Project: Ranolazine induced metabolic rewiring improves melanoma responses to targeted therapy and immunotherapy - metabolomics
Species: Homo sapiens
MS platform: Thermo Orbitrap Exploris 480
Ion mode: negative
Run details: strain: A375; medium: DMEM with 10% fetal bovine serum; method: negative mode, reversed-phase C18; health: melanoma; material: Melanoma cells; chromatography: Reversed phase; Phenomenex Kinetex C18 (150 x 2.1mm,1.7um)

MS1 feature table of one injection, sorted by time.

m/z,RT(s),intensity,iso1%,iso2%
240.077,202,1.0e5,-,-
647.306,202,9.2e4,-,-
172.958,202,7.3e4,-,-
597.368,202,7.2e4,-,-
653.573,202,6.3e4,-,-
461.203,202,6.0e4,-,-
837.548,202,5.5e4,-,-
539.326,202,5.4e4,-,-
371.138,202,5.2e4,-,-
611.329,203,8.1e4,-,-
241.074,203,5.6e4,-,-
688.581,203,5.4e4,-,-
111.000,203,5.1e4,-,-
823.645,203,1.4e5,45,-
255.088,203,5.6e4,-,-
118.927,203,5.3e5,-,-
569.329,203,2.6e5,-,-
429.213,203,2.3e5,23,-
441.263,203,1.9e5,22,45
194.049,203,1.8e5,-,-
417.298,203,1.2e5,-,-
571.326,203,1.0e5,-,-
731.436,203,8.9e4,-,-
513.365,203,8.1e4,-,-
444.245,203,7.0e4,-,-
861.550,203,6.3e4,-,-
215.033,203,5.6e4,-,-
616.357,203,5.6e4,-,-
486.275,203,5.4e4,-,-
429.195,203,5.3e4,-,-
84.009,203,5.0e4,-,-
141.924,203,5.0e4,-,-
106.041,204,7.7e5,-,-
159.067,204,3.3e5,-,-
180.034,204,2.1e5,-,-
158.047,204,1.5e5,-,-
365.164,204,1.5e5,-,-
104.331,204,1.5e5,-,-
122.976,204,1.2e5,-,-
185.083,204,1.1e5,-,-
173.083,204,1.0e5,-,-
417.351,204,6.6e4,-,-
585.360,204,6.5e4,-,-
822.650,204,1.5e5,-,-
295.264,204,1.2e5,-,-
594.376,204,1.2e5,52,-
366.222,204,9.9e4,-,-
757.524,204,7.6e4,-,-
80.917,204,6.5e4,-,-
125.900,204,6.5e4,-,-
787.674,204,6.4e4,-,-
656.459,204,5.6e4,-,-
359.296,204,5.1e4,-,-
98.320,205,6.5e4,-,-
83.025,206,6.8e5,-,-
227.401,206,2.3e5,-,-
160.911,206,7.1e4,-,-
399.252,206,8.2e4,-,-
196.028,206,8.1e4,-,-
129.976,206,5.1e4,-,-
136.892,207,5.9e5,-,-
128.010,207,5.0e5,-,-
473.385,207,4.9e5,35,7
143.991,207,1.8e5,-,-
136.892,208,6.7e5,-,-
449.340,208,4.7e5,24,27
83.058,208,3.0e5,-,-
155.002,208,3.0e5,-,-
459.369,208,9.5e4,-,-
248.080,208,7.6e4,-,-
656.459,208,6.0e4,-,-
479.118,208,5.3e4,-,-
106.041,208,4.2e5,-,-
171.067,208,1.5e5,-,-
128.010,209,5.3e5,-,-
243.124,209,5.1e4,-,-
340.203,209,1.1e5,-,-
83.058,210,4.1e5,-,-
614.358,210,3.5e5,36,12
443.242,210,3.3e5,25,41
419.151,210,2.8e5,-,-
721.502,210,2.6e5,44,-
704.569,210,2.3e5,47,-
821.647,210,2.3e5,-,-
397.254,210,2.1e5,23,-
485.272,210,1.9e5,-,-
83.169,210,1.6e5,-,-
755.527,210,1.4e5,-,-
596.348,210,1.4e5,26,-
446.170,210,1.4e5,-,-
847.444,210,1.3e5,41,-
829.522,210,1.2e5,57,-
680.478,210,1.0e5,50,-
470.261,210,1.0e5,-,-
85.949,210,8.5e4,-,-
513.355,210,8.5e4,-,-
618.485,210,8.2e4,-,-
901.581,210,8.1e4,-,-
598.497,210,7.7e4,-,-
392.284,210,6.6e4,-,-
430.216,210,6.3e4,-,-
599.501,210,5.9e4,-,-
411.234,210,5.5e4,-,-
377.299,210,5.4e4,-,-
544.450,210,5.4e4,-,-
653.459,210,2.7e5,41,48
161.914,210,2.7e5,-,-
196.028,210,9.7e4,-,-
848.666,210,7.6e4,67,-
805.477,210,7.2e4,-,-
487.268,210,7.0e4,-,-
309.174,210,5.6e4,-,-
367.272,210,5.5e4,-,-
106.041,211,2.6e5,-,-
196.028,211,6.2e4,-,-
65.015,211,6.3e5,-,-
157.052,211,3.4e5,-,-
90.010,211,3.0e5,-,-
171.067,211,2.2e5,-,-
68.014,211,1.7e5,-,-
227.402,211,1.3e5,-,-
119.035,211,6.5e4,-,-
84.009,211,6.5e4,-,-
631.341,211,4.6e5,34,32
248.973,211,2.7e5,-,-
641.370,211,9.5e4,49,-
273.075,211,8.3e4,-,-
302.073,211,8.3e4,-,-
585.529,211,6.7e4,38,-
391.306,212,4.3e5,-,-
655.385,212,4.1e5,43,11
658.360,212,1.1e5,-,-
713.300,212,7.9e4,-,-
135.895,212,5.0e5,-,-
128.010,212,4.8e5,-,-
365.247,212,4.4e5,20,29
223.020,212,7.9e4,-,-
215.033,212,6.0e4,-,-
344.175,212,5.6e4,-,-
369.301,212,5.3e4,-,-
146.966,212,1.6e5,-,-
121.944,212,7.8e4,-,-
196.029,213,6.7e4,-,-
259.013,213,5.0e4,-,-
223.028,213,1.2e5,-,-
797.164,213,7.5e4,42,-
822.186,213,5.9e4,49,-
119.947,214,2.3e5,-,-
793.168,214,2.3e5,81,105
240.059,214,5.2e4,-,-
239.060,215,3.7e5,-,-
165.041,215,2.0e5,-,-
118.970,215,1.8e5,-,-
820.187,215,1.3e5,49,-
313.079,215,7.3e4,-,-
217.854,215,1.1e5,-,-
87.009,215,2.7e5,-,-
106.041,216,7.1e5,-,-
118.927,216,6.4e5,-,-
171.067,216,3.2e5,-,-
157.052,216,2.8e5,-,-
145.051,216,1.0e5,-,-
169.051,216,6.7e4,-,-
407.293,216,1.3e5,30,47
155.866,216,6.4e4,-,-
159.939,216,3.6e5,-,-
92.928,216,2.8e5,-,-
431.338,216,1.8e5,23,-
216.854,217,4.3e5,-,-
477.372,217,1.6e5,30,33
501.416,217,1.5e5,-,-
174.887,217,1.2e5,-,-
201.906,217,8.6e4,-,-
256.997,217,8.5e4,-,-
339.327,217,8.1e4,-,-
116.926,217,2.2e5,-,-
94.925,217,2.0e5,-,-
135.895,218,4.9e5,-,-
156.945,218,1.6e5,-,-
369.258,218,5.0e4,-,-
134.897,218,6.2e4,-,-
70.816,218,5.1e4,-,-
106.041,218,4.1e5,-,-
642.576,218,9.4e4,25,-
92.025,219,3.5e5,-,-
171.067,219,1.3e5,-,-
95.025,219,5.8e4,-,-
368.241,219,1.1e5,-,-
114.949,219,1.0e5,-,-
669.298,219,8.6e4,52,-
130.957,219,7.4e4,-,-
256.846,219,6.3e4,-,-
345.282,219,6.3e4,-,-
214.859,219,5.5e4,-,-
567.536,219,6.5e5,38,9
445.372,219,5.6e5,28,-
341.223,219,5.1e5,19,37
589.518,219,4.8e5,42,-
319.241,219,4.6e5,19,31
343.171,219,4.6e5,-,-
159.939,219,4.1e5,-,-
757.657,219,3.5e5,64,13
277.051,219,3.4e5,-,-
368.266,219,2.7e5,-,-
329.270,219,2.7e5,24,-
351.252,219,2.4e5,23,-
641.573,219,2.3e5,-,-
132.900,219,2.3e5,-,-
227.399,219,2.3e5,-,-
523.349,219,2.2e5,32,-
589.469,219,2.1e5,53,-
70.816,219,1.2e5,-,-
423.182,219,1.1e5,-,-
160.938,219,1.0e5,-,-
68.174,219,9.3e4,-,-
153.869,219,8.6e4,-,-
276.054,219,8.6e4,-,-
823.645,219,8.5e4,-,-
383.190,219,7.3e4,-,-
342.173,219,7.1e4,-,-
925.845,219,6.8e4,45,-
691.537,219,5.9e4,-,-
347.094,219,5.6e4,-,-
420.152,219,5.5e4,-,-
118.927,219,7.5e5,-,-
99.926,219,1.6e5,-,-
137.892,219,1.6e5,-,-
229.067,219,8.0e4,-,-
817.624,219,7.6e4,-,-
213.017,219,5.9e4,-,-
87.009,220,4.0e5,-,-
159.942,220,7.5e4,-,-
145.052,221,2.6e5,-,-
879.636,221,2.5e5,46,15
201.957,221,9.5e4,-,-
68.014,221,8.0e4,-,-
389.325,221,5.8e4,-,-
713.300,222,4.2e5,61,20
658.360,222,2.5e5,37,-
309.280,222,2.4e5,24,-
72.821,222,7.1e4,-,-
70.149,222,5.4e4,-,-
635.345,222,4.9e4,-,-
118.927,222,6.6e5,-,-
128.010,222,5.0e5,-,-
157.051,223,5.3e5,-,-
171.067,223,4.5e5,-,-
169.052,223,1.4e5,-,-
114.020,223,1.3e5,-,-
134.897,223,5.6e4,-,-
118.927,224,7.6e5,-,-
221.121,224,6.9e5,-,-
87.009,224,6.4e5,-,-
114.936,224,7.4e4,-,-
389.326,224,7.4e4,-,-
329.288,224,6.8e4,-,-
392.317,224,6.7e4,-,-
305.197,224,5.8e5,-,-
701.594,224,3.6e5,-,-
593.373,224,3.1e5,38,-
165.019,224,1.6e5,-,-
129.019,224,1.4e5,-,-
785.670,224,1.1e5,-,-
447.271,224,9.4e4,-,-
240.077,224,8.4e4,-,-
189.040,224,7.7e4,-,-
534.355,224,7.7e4,-,-
276.058,224,6.7e4,-,-
343.267,224,6.2e4,-,-
759.506,224,5.8e4,-,-
425.185,224,2.1e5,19,-
467.287,224,1.8e5,-,-
421.148,224,1.1e5,-,-
367.358,224,1.1e5,-,-
618.485,224,7.9e4,-,-
237.098,224,7.8e4,-,-
371.138,224,6.0e4,-,-
283.275,224,5.6e4,-,-
401.141,224,6.4e4,-,-
367.215,224,6.2e4,-,-
128.010,225,6.4e5,-,-
365.164,225,1.6e5,-,-
535.403,225,1.4e5,32,-
449.295,225,1.3e5,-,-
392.309,225,1.0e5,-,-
222.125,225,8.2e4,-,-
433.255,225,5.5e4,-,-
339.327,225,5.0e4,-,-
106.041,225,3.5e5,-,-
154.966,225,2.0e5,-,-
702.597,225,1.8e5,-,-
535.413,225,1.1e5,-,-
215.056,225,6.1e4,-,-
112.955,225,6.0e4,-,-
585.528,225,5.3e4,-,-
261.098,225,5.2e4,-,-
138.020,225,5.2e4,-,-
210.044,225,1.8e5,-,-
453.271,225,1.5e5,-,-
298.070,225,1.1e5,-,-
215.051,225,1.0e5,-,-
273.098,225,8.2e4,-,-
97.066,225,7.8e4,-,-
213.077,225,7.7e4,-,-
198.932,225,6.9e4,-,-
244.083,225,6.1e4,-,-
80.975,225,5.8e4,-,-
239.078,225,7.6e5,10,8
351.203,225,5.6e5,13,9
641.370,225,4.7e5,36,11
285.083,225,3.6e5,-,-
102.957,225,3.5e5,-,-
351.252,225,3.0e5,-,-
687.579,225,2.5e5,60,-
579.358,225,1.9e5,45,-
288.073,225,1.6e5,-,-
207.106,225,1.5e5,-,-
403.325,225,1.3e5,-,-
175.061,225,1.3e5,-,-
411.170,225,1.2e5,-,-
104.954,225,1.2e5,-,-
117.056,225,1.1e5,-,-
100.004,225,9.8e4,-,-
243.087,225,9.6e4,-,-
102.020,225,9.2e4,-,-
557.418,225,8.3e4,-,-
91.004,225,8.0e4,-,-
257.139,225,7.6e4,-,-
241.108,225,7.5e4,-,-
597.368,225,6.6e4,-,-
389.273,225,5.8e4,-,-
331.140,225,5.3e4,-,-
173.046,226,4.7e5,-,-
168.034,226,2.3e5,-,-
131.035,226,2.3e5,-,-
78.986,226,2.3e5,-,-
116.932,226,1.7e5,-,-
201.077,226,1.4e5,-,-
404.310,226,1.3e5,-,-
155.991,226,1.1e5,-,-
217.072,226,1.0e5,-,-
152.986,226,9.2e4,-,-
143.035,226,8.6e4,-,-
229.916,226,8.6e4,-,-
200.986,226,7.6e4,-,-
170.046,226,6.9e4,-,-
221.082,226,6.8e4,-,-
247.119,226,6.0e4,-,-
145.026,226,6.0e4,-,-
570.466,226,5.9e4,-,-
255.087,226,5.5e4,-,-
606.135,226,5.2e4,-,-
184.916,226,5.0e4,-,-
128.035,226,5.1e5,-,-
863.566,226,4.7e5,50,13
468.136,226,4.6e5,22,-
117.019,226,4.0e5,-,-
72.993,226,3.9e5,-,-
215.092,226,2.6e5,-,-
159.066,226,2.5e5,-,-
103.004,226,2.5e5,-,-
138.971,226,2.4e5,-,-
673.482,226,2.1e5,36,-
245.103,226,2.0e5,-,-
116.035,226,1.7e5,-,-
170.007,226,1.6e5,-,-
187.061,226,1.6e5,-,-
259.119,226,1.5e5,-,-
366.222,226,1.3e5,-,-
671.216,226,1.3e5,-,-
134.865,226,1.2e5,-,-
203.056,226,1.2e5,-,-
329.270,226,1.2e5,-,-
229.108,226,1.1e5,-,-
889.581,226,1.0e5,58,-
93.001,226,1.0e5,-,-
426.126,226,8.3e4,-,-
159.030,226,8.3e4,-,-
257.103,226,8.2e4,-,-
271.119,226,8.2e4,-,-
229.072,226,8.0e4,-,-
474.388,226,7.9e4,-,-
645.450,226,7.6e4,-,-
231.124,226,7.3e4,-,-
189.077,226,7.2e4,-,-
115.004,226,7.2e4,-,-
87.020,226,6.7e4,-,-
202.047,226,6.7e4,-,-
806.498,226,6.5e4,-,-
257.947,226,6.5e4,-,-
699.497,226,6.3e4,-,-
259.082,226,6.2e4,-,-
133.051,226,6.1e4,-,-
751.172,226,6.1e4,71,-
124.007,226,6.1e4,-,-
132.030,226,6.0e4,-,-
772.513,226,5.7e4,-,-
301.129,226,5.5e4,-,-
317.124,226,5.5e4,-,-
345.155,226,5.4e4,-,-
